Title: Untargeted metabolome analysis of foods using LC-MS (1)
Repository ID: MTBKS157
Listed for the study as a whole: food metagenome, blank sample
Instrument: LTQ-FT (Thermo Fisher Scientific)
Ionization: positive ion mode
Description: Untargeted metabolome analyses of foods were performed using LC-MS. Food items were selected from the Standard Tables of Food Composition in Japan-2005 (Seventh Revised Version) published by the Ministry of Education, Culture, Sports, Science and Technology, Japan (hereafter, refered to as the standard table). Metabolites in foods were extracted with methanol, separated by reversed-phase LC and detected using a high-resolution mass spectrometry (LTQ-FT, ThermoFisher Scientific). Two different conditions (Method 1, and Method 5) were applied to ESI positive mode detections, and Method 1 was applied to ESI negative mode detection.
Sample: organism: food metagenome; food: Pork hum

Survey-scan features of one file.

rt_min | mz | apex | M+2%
47.50 | 1362.183 | 1.0e5 | -
47.50 | 681.341 | 9.5e4 | -
47.50 | 933.661 | 9.3e4 | -
47.50 | 1027.885 | 8.1e4 | -
47.50 | 1362.624 | 7.4e4 | -
47.50 | 1198.630 | 7.3e4 | -
47.50 | 1292.136 | 7.3e4 | -
47.50 | 1306.958 | 5.9e4 | -
47.50 | 980.720 | 5.3e4 | -
47.50 | 707.923 | 5.3e4 | -
47.53 | 943.509 | 1.5e5 | -
47.53 | 1010.967 | 1.5e5 | -
47.53 | 933.274 | 1.4e5 | -
47.53 | 1102.868 | 1.2e5 | -
47.53 | 876.186 | 1.1e5 | -
47.53 | 1347.731 | 9.4e4 | -
47.53 | 1347.398 | 9.1e4 | -
47.53 | 806.410 | 6.0e4 | -
47.53 | 1027.705 | 5.6e4 | -
47.55 | 1011.044 | 1.5e5 | -
47.55 | 1010.959 | 1.5e5 | -
47.55 | 1021.884 | 1.4e5 | -
47.55 | 1114.874 | 1.3e5 | -
47.55 | 1347.839 | 1.2e5 | -
47.55 | 943.276 | 1.2e5 | -
47.55 | 920.499 | 1.1e5 | -
47.55 | 1292.002 | 1.0e5 | -
47.55 | 609.146 | 1.0e5 | -
47.55 | 866.826 | 8.9e4 | -
47.55 | 1121.240 | 8.8e4 | -
47.55 | 961.547 | 6.8e4 | -
47.55 | 1053.282 | 5.7e4 | -
47.58 | 1102.778 | 1.5e5 | -
47.58 | 1294.533 | 1.2e5 | -
47.58 | 1347.510 | 1.1e5 | -
47.58 | 1011.215 | 1.1e5 | -
47.58 | 881.189 | 1.0e5 | -
47.58 | 1052.068 | 9.8e4 | -
47.58 | 1027.722 | 7.2e4 | -
47.58 | 1225.860 | 6.7e4 | -
47.58 | 875.829 | 6.2e4 | -
47.61 | 866.470 | 1.5e5 | -
47.61 | 875.901 | 1.4e5 | -
47.61 | 1052.214 | 1.3e5 | -
47.61 | 868.483 | 1.3e5 | -
47.61 | 1115.740 | 1.1e5 | -
47.61 | 1010.714 | 1.0e5 | -
47.61 | 893.092 | 1.0e5 | -
47.61 | 1052.349 | 1.0e5 | -
47.61 | 1102.687 | 8.7e4 | -
47.61 | 866.758 | 8.1e4 | -
47.64 | 1010.797 | 1.7e5 | -
47.64 | 1021.801 | 1.6e5 | -
47.64 | 943.202 | 1.4e5 | -
47.64 | 876.113 | 1.2e5 | -
47.64 | 1021.632 | 1.2e5 | -
47.64 | 1275.563 | 1.1e5 | -
47.64 | 1116.364 | 9.8e4 | -
47.64 | 992.104 | 9.3e4 | -
47.64 | 817.641 | 7.5e4 | -
47.64 | 841.121 | 7.0e4 | -
47.64 | 1294.368 | 6.7e4 | -
47.64 | 1347.286 | 6.6e4 | -
47.66 | 1132.768 | 1.8e5 | -
47.66 | 975.954 | 1.7e5 | -
47.66 | 982.132 | 1.4e5 | -
47.66 | 920.436 | 1.3e5 | -
47.66 | 868.384 | 1.3e5 | -
47.66 | 987.529 | 1.1e5 | -
47.66 | 1053.144 | 1.1e5 | -
47.66 | 1361.955 | 1.0e5 | -
47.66 | 1116.116 | 8.9e4 | -
47.69 | 1085.230 | 1.7e5 | -
47.69 | 1085.354 | 1.7e5 | -
47.69 | 1275.270 | 1.6e5 | -
47.69 | 1240.977 | 1.5e5 | -
47.69 | 1086.103 | 1.5e5 | -
47.69 | 985.947 | 1.4e5 | -
47.69 | 892.894 | 1.2e5 | -
47.69 | 1257.122 | 1.2e5 | -
47.69 | 981.596 | 1.2e5 | -
47.69 | 1362.291 | 1.1e5 | -
47.69 | 1256.701 | 1.0e5 | -
47.69 | 1087.479 | 9.7e4 | -
47.69 | 1053.066 | 8.9e4 | -
47.69 | 992.323 | 8.7e4 | -
47.69 | 964.760 | 8.7e4 | -
47.69 | 966.875 | 8.6e4 | -
47.69 | 866.683 | 8.3e4 | -
47.69 | 978.100 | 7.9e4 | -
47.69 | 987.617 | 7.6e4 | -
47.69 | 911.878 | 7.6e4 | -
47.69 | 1134.152 | 6.1e4 | -
47.72 | 821.000 | 1.7e5 | -
47.72 | 964.872 | 1.6e5 | -
47.72 | 1314.930 | 1.6e5 | -
47.72 | 1011.132 | 1.5e5 | -
47.72 | 748.640 | 1.5e5 | -
47.72 | 920.497 | 1.4e5 | -
47.72 | 661.872 | 1.3e5 | -
47.72 | 1075.578 | 1.3e5 | -
47.72 | 1076.034 | 1.3e5 | -
47.72 | 1073.240 | 1.2e5 | -
47.72 | 738.450 | 1.2e5 | -
47.72 | 1275.418 | 1.2e5 | -
47.72 | 1099.983 | 1.2e5 | -
47.72 | 821.274 | 1.1e5 | -
47.72 | 839.159 | 1.1e5 | -
47.72 | 977.766 | 1.0e5 | -
47.72 | 965.077 | 9.7e4 | -
47.72 | 804.930 | 9.4e4 | -
47.72 | 981.657 | 9.0e4 | -
47.72 | 905.101 | 7.4e4 | -
47.72 | 1347.952 | 7.2e4 | -
47.72 | 977.543 | 7.1e4 | -
47.72 | 920.876 | 7.1e4 | -
47.72 | 892.693 | 6.4e4 | -
47.72 | 560.756 | 6.3e4 | -
47.72 | 480.168 | 5.1e4 | -
47.75 | 1085.982 | 2.0e5 | -
47.75 | 962.240 | 1.9e5 | -
47.75 | 965.428 | 1.9e5 | -
47.75 | 1132.613 | 1.8e5 | -
47.75 | 820.728 | 1.8e5 | -
47.75 | 967.415 | 1.7e5 | -
47.75 | 820.818 | 1.6e5 | -
47.75 | 1183.337 | 1.3e5 | -
47.75 | 1099.860 | 1.2e5 | -
47.75 | 1207.239 | 1.1e5 | -
47.75 | 1478.926 | 1.1e5 | -
47.75 | 1256.839 | 1.1e5 | -
47.75 | 1127.749 | 1.0e5 | -
47.75 | 1275.834 | 9.5e4 | -
47.75 | 1348.911 | 8.3e4 | -
47.75 | 1343.872 | 8.0e4 | -
47.75 | 1239.971 | 7.4e4 | -
47.75 | 561.631 | 6.6e4 | -
47.75 | 539.588 | 5.7e4 | -
47.78 | 1115.988 | 1.8e5 | -
47.78 | 1076.126 | 1.7e5 | -
47.78 | 821.182 | 1.7e5 | -
47.78 | 959.672 | 1.6e5 | -
47.78 | 1035.296 | 1.6e5 | -
47.78 | 1240.119 | 1.5e5 | -
47.78 | 902.500 | 1.4e5 | -
47.78 | 986.616 | 1.3e5 | -
47.78 | 1036.048 | 1.2e5 | -
47.78 | 1003.173 | 1.2e5 | -
47.78 | 1115.865 | 1.2e5 | -
47.78 | 602.349 | 1.2e5 | -
47.78 | 481.132 | 1.1e5 | -
47.78 | 822.451 | 1.0e5 | -
47.78 | 1314.264 | 1.0e5 | -
47.78 | 1099.609 | 9.3e4 | -
47.78 | 751.769 | 8.3e4 | -
47.78 | 479.848 | 7.4e4 | -
47.78 | 482.099 | 7.2e4 | -
47.78 | 552.432 | 6.7e4 | -
47.78 | 562.510 | 5.9e4 | -
47.81 | 986.366 | 2.0e5 | -
47.81 | 1075.943 | 2.0e5 | -
47.81 | 904.702 | 2.0e5 | -
47.81 | 910.569 | 2.0e5 | -
47.81 | 614.738 | 1.9e5 | -
47.81 | 903.402 | 1.9e5 | -
47.81 | 1051.786 | 1.9e5 | -
47.81 | 519.210 | 1.8e5 | -
47.81 | 1075.853 | 1.8e5 | -
47.81 | 938.966 | 1.8e5 | -
47.81 | 1005.114 | 1.8e5 | -
47.81 | 1124.107 | 1.8e5 | -
47.81 | 612.644 | 1.8e5 | -
47.81 | 1120.605 | 1.7e5 | -
47.81 | 747.085 | 1.6e5 | -
47.81 | 1127.631 | 1.6e5 | -
47.81 | 1122.353 | 1.5e5 | -
47.81 | 1275.547 | 1.5e5 | -
47.81 | 675.747 | 1.5e5 | -
47.81 | 673.218 | 1.5e5 | -
47.81 | 516.971 | 1.4e5 | -
47.81 | 560.319 | 1.4e5 | -
47.81 | 561.193 | 1.4e5 | -
47.81 | 1144.753 | 1.4e5 | -
47.81 | 1051.712 | 1.4e5 | -
47.81 | 866.646 | 1.3e5 | -
47.81 | 945.509 | 1.3e5 | -
47.81 | 1005.446 | 1.3e5 | -
47.81 | 1183.039 | 1.2e5 | -
47.81 | 1128.184 | 1.2e5 | -
47.81 | 1133.149 | 1.1e5 | -
47.81 | 1353.990 | 1.1e5 | -
47.81 | 1053.286 | 1.1e5 | -
47.81 | 805.180 | 1.0e5 | -
47.81 | 1072.906 | 1.0e5 | -
47.81 | 613.816 | 9.6e4 | -
47.81 | 892.991 | 9.3e4 | -
47.81 | 518.835 | 9.1e4 | -
47.81 | 845.456 | 9.1e4 | -
47.81 | 518.461 | 8.9e4 | -
47.81 | 613.689 | 8.6e4 | -
